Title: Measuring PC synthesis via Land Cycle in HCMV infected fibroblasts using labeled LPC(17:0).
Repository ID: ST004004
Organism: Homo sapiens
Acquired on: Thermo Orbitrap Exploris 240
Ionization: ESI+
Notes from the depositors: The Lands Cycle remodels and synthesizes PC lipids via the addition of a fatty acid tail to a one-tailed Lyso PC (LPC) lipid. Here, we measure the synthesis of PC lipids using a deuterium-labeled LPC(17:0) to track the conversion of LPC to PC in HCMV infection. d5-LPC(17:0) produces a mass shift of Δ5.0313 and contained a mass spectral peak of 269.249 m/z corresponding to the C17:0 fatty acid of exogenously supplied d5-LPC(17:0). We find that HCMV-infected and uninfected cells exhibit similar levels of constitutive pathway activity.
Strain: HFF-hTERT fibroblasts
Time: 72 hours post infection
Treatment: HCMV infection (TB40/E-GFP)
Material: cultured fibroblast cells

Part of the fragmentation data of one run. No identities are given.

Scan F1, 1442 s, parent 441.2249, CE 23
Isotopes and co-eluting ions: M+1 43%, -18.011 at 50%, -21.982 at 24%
120.8450:37 217.9312:36 272.9237:41 441.2245:999

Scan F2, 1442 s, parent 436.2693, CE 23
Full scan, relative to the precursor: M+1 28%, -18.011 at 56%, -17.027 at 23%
52.9077:865 135.8762:768 149.9083:816 155.8893:880 205.9608:999

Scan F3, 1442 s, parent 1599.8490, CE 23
153.7713:820 189.4294:757 201.7666:917 211.4169:709 215.9160:878 426.2553:999 729.6765:873

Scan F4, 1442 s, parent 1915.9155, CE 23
180.3992:859 197.1347:852 334.3510:790 352.3980:832 361.8226:838 482.4271:812 483.7290:882 548.4429:821 623.1100:832 727.8557:999 1157.9105:889 1883.6284:914

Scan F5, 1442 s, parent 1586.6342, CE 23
159.5795:793 172.7363:818 191.1201:722 204.6243:740 236.2948:695 262.1936:999 456.0074:819

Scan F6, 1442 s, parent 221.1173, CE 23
90.9766:459 102.9788:68 135.1792:72 143.9354:71 164.1143:73 206.0765:70 221.1171:999

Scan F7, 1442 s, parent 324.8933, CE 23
53.0364:901 63.3603:902 65.4073:969 68.8719:938 98.1595:886 155.3344:999 194.8652:972 279.4070:881 281.1111:858

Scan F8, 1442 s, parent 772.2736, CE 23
80.9480:872 107.9671:999 139.1584:796 191.9724:874 227.0554:828 239.0955:756 542.0692:768 630.8942:865

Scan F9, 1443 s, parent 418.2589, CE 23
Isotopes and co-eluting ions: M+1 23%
122.8325:795 133.9581:743 215.0510:670 282.9051:999 387.4781:759

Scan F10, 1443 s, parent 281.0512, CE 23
61.9867:523 81.0641:522 83.0462:512 121.0161:576 281.0512:999

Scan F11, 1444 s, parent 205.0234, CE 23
88.9782:168 104.8591:116 205.0232:999

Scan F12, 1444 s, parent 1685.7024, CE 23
155.3880:782 155.9677:802 184.5602:799 233.8036:947 273.4743:810 382.5580:916 383.0682:883 433.7126:850 549.9968:789 821.1862:807 1312.6393:999 1515.9965:967
